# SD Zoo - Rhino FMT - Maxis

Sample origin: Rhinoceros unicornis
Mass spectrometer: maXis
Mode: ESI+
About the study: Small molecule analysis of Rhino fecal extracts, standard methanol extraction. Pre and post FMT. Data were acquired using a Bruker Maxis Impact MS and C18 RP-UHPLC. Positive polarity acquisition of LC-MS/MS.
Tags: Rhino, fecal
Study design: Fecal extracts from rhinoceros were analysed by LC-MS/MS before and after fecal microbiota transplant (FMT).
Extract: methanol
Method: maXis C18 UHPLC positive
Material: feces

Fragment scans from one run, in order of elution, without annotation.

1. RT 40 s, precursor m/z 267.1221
strong (>30%): 150.0777
medium (5-30%): 123.0827 131.0009 147.0455 149.0129 149.0450 151.0782 167.0740 169.0966 178.0857 209.0725 265.1174

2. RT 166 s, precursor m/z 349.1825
strong (>30%): 349.1833
medium (5-30%): 96.0456 131.0017 160.0392 164.0713 168.0643 178.0506 190.0517 315.1009
weak (<5%): 146.0605 151.0094 151.0774 157.0202 162.0566 179.0663 217.0808 255.0814 272.0916 311.1005 329.1118

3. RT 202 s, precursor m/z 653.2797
strong (>30%): 303.1340 321.1463
medium (5-30%): 142.0855 148.0761 261.1257 304.1335 322.1550 591.2745
weak (<5%): 229.0883 243.1142 273.1259 285.1245 301.0737 306.1365 315.1342 319.1185 320.1329 337.1050 375.1782 409.0871 552.1503 573.2857 600.2611 635.2733 651.3451

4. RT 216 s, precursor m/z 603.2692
strong (>30%): 245.0701 263.0810 415.1646
medium (5-30%): 227.0601 264.0841 416.1684
weak (<5%): 246.0736 281.0909 417.1683 433.1750

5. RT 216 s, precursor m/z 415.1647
strong (>30%): 227.0596 245.0703 263.0808
medium (5-30%): 209.0504 228.0640 246.0726 264.0845 281.0901 415.1635
weak (<5%): 153.0236 171.0330 189.0451 210.0515 247.0769 413.2525

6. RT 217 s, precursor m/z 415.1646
strong (>30%): 227.0606 245.0700 263.0804
medium (5-30%): 123.0425 135.1183 163.1178 189.0452 193.1242 196.0979 198.1082 209.0156 209.0498 209.0759 212.1127 215.0591 228.0643 246.0809 255.1211 264.0840 267.1226 280.1393 281.0904 285.1465 317.1734 343.0885 413.2134 413.2643
weak (<5%): 227.1030

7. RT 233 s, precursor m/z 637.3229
strong (>30%): 343.1663 344.1736 637.3221
medium (5-30%): 287.1401 305.1499 345.1768 469.2572 470.2616 512.2413
weak (<5%): 346.1807 513.2386

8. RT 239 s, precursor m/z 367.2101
strong (>30%): 367.2089
medium (5-30%): 137.0489 237.1141 365.1926 365.2357
weak (<5%): 120.0812 144.0847 147.0635 164.1090 168.1023 217.0763 279.1249 307.1508 315.1125 365.1523

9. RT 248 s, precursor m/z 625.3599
strong (>30%): 622.0285
medium (5-30%): 468.2494 477.9907 540.0060 623.0322
weak (<5%): 344.1726 393.9732 413.9765 455.9885 469.2512 475.9967 541.0099 558.0162 593.3322

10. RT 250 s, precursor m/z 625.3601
strong (>30%): 622.0290
medium (5-30%): 468.2499 477.9891 540.0066 593.3348 623.0317
weak (<5%): 344.1753 393.9704 413.9794 415.9746 455.9895 469.2546 475.9951 541.0029 558.0170 594.3381

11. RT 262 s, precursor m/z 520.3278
strong (>30%): 520.3280
medium (5-30%): 113.0591 135.1156 149.0958 517.2903 518.3172
weak (<5%): 131.0030 151.0390 180.1065 196.0656 201.0869 326.0835 401.1872 402.2647

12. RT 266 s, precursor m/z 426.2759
strong (>30%): 301.1913 426.2720
medium (5-30%): 101.0603 107.0879 109.1002 118.0847 121.0272 121.0634 122.0954 123.0429 126.0990 139.0761 144.1012 171.1176 178.0607 197.0771 224.1671 237.1117 272.1607 273.0985 284.1750 295.1323 300.1876 302.1942 312.2213 365.1560 406.2619 424.2408

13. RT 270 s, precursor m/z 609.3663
strong (>30%): 487.2853 609.3597
medium (5-30%): 123.0820 180.1007 211.0918 281.1303 303.1753 309.1264 327.1418 351.2178 355.1858 359.1935 360.2053 365.1519 367.2026 447.1003 484.2838 485.2863 488.2884

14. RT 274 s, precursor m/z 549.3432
strong (>30%): 299.1754 300.1834 549.3440
medium (5-30%): 301.1866 424.2591 425.2664 426.2706
weak (<5%): 302.1890

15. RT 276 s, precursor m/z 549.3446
strong (>30%): 299.1761 300.1840
medium (5-30%): 301.1880 424.2616 425.2673 426.2719 549.3448

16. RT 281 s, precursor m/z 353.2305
strong (>30%): 353.2298
medium (5-30%): 109.1026 123.0459 124.0490 145.1008 181.0838 195.0723 217.1574 233.1276 237.1122 269.1066 287.1197 293.1290 305.1288 351.2140

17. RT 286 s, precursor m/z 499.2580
strong (>30%): 269.1059 287.1176 305.1280
medium (5-30%): 251.0974 270.1139 288.1196 306.1340 323.1377 499.2593
weak (<5%): 123.0419 181.0867 197.0750 209.0784 223.0959 231.0918 237.1099 239.0947 257.1124 267.1174 271.1135 369.1967 497.2458 497.2820

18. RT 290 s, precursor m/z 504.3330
strong (>30%): 504.3340
medium (5-30%): 386.2765 404.2804
weak (<5%): 95.0864 105.0683 133.0630 147.1190 156.0992 157.0178 181.0843 185.1335 189.0447 195.1062 197.0748 263.1568 295.1488 315.1550 387.2701 405.2887 502.3342

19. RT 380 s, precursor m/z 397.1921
strong (>30%): 123.0429 169.0832 171.0328 181.0823 197.0791 237.1135 357.1523 395.2802

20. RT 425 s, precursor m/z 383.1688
strong (>30%): 121.0623 123.0359 123.0788 137.0586 179.1008 181.0824 183.0627 189.0988 209.0767 237.1097 255.1190 263.2596 339.2208 345.2412 381.1917

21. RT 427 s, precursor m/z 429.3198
strong (>30%): 429.3187
medium (5-30%): 95.0856 107.0490 109.1014 119.0863 121.1007 123.0365 123.1184 133.1005 135.1172 147.1167 149.1344 164.0790 168.1017 177.1627 189.1687 191.1799 209.0790 339.2178
weak (<5%): 123.0833 151.0729 157.0967 161.1350 175.1513 245.1902 271.2075 295.1167 427.2749

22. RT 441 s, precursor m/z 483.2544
strong (>30%): 481.3672
medium (5-30%): 123.0426 137.0960 139.0052 209.0774 211.0920 221.1127 223.0969 237.1100 295.1417 364.1498 421.2665 481.2482 483.2592
weak (<5%): 183.0647 191.1048 193.0848 239.1177 281.1334 409.2541

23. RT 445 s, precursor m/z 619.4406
strong (>30%): 477.9897 540.0060 619.4406
medium (5-30%): 269.9362 289.9476 331.9551 333.9516 351.9604 373.9607 393.9726 413.9754 415.9716 455.9870 457.9800 475.9941 541.0099 558.0176
weak (<5%): 186.9648 290.9250 291.9361 292.9280 329.9607 353.9539 391.9724 395.9714 414.9612 456.9842 478.9870

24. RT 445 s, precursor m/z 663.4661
strong (>30%): 663.4659
medium (5-30%): 123.0417
weak (<5%): 137.0572 283.1159 661.3537

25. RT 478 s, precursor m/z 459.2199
strong (>30%): 457.3489
medium (5-30%): 123.0428 123.0785 137.0597 164.0806 165.0507 179.0656 181.0856 183.0599 187.1489 197.0764 251.1080 255.1178 269.1364 329.1585 403.2321 457.2866

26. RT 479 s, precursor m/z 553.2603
strong (>30%): 553.2598
medium (5-30%): 123.0405 125.0954 137.0568 165.0888 179.1034 181.0837 195.0668 195.0987 209.0787 211.0927 237.1086 251.1308 293.1324 293.1754 323.1509 351.1807 367.2178 551.2692
weak (<5%): 197.0811 223.0996 235.1295 255.1218 307.1533 311.1461 495.2683 550.6306 551.3939

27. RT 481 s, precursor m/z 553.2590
strong (>30%): 553.2554
medium (5-30%): 123.0410 163.0723 179.0665 181.0798 193.0844 197.0779 209.0829 237.1110 249.2802 251.1228 269.1338 283.1143 293.1353 293.1713 295.1512 383.2039 523.2819 550.6364 551.2648
weak (<5%): 195.0993 307.1505 363.1676 405.2390

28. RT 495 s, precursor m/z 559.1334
strong (>30%): 559.1329
medium (5-30%): 123.0405 137.0595 181.0857 195.1004 197.0776 237.1070 295.1537 311.1511
weak (<5%): 99.0473 125.0577 138.0701 153.0535 175.0758 223.0877 235.1275 239.0878 251.1246 255.1254 271.1153 281.1366 285.1301 287.0053 291.1189 312.1498 353.1760 357.0668 557.3002

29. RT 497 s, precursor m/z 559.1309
strong (>30%): 559.1343
medium (5-30%): 123.0420 139.0755 179.0699 181.0836 195.0982 197.0796 209.0797 211.0889 237.1114 239.1226 283.1129 295.1506 311.1467
weak (<5%): 90.9771 153.0928 221.1123 223.0603 223.0947 251.1259 253.1066 253.1428 255.1188 273.0844 281.1361 309.1633 345.1765 369.1927

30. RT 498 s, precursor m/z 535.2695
strong (>30%): 535.2714
medium (5-30%): 355.0695 447.2215 507.2717 509.2950 510.2958
weak (<5%): 123.0455 137.0565 153.0923 181.0829 193.0850 195.1039 237.1107 265.1055 266.9944 285.0132 311.1485 434.2466 435.2230 435.2631 436.2621 437.2647 449.2388 450.2439 506.2332 508.2745 533.2625 533.3933
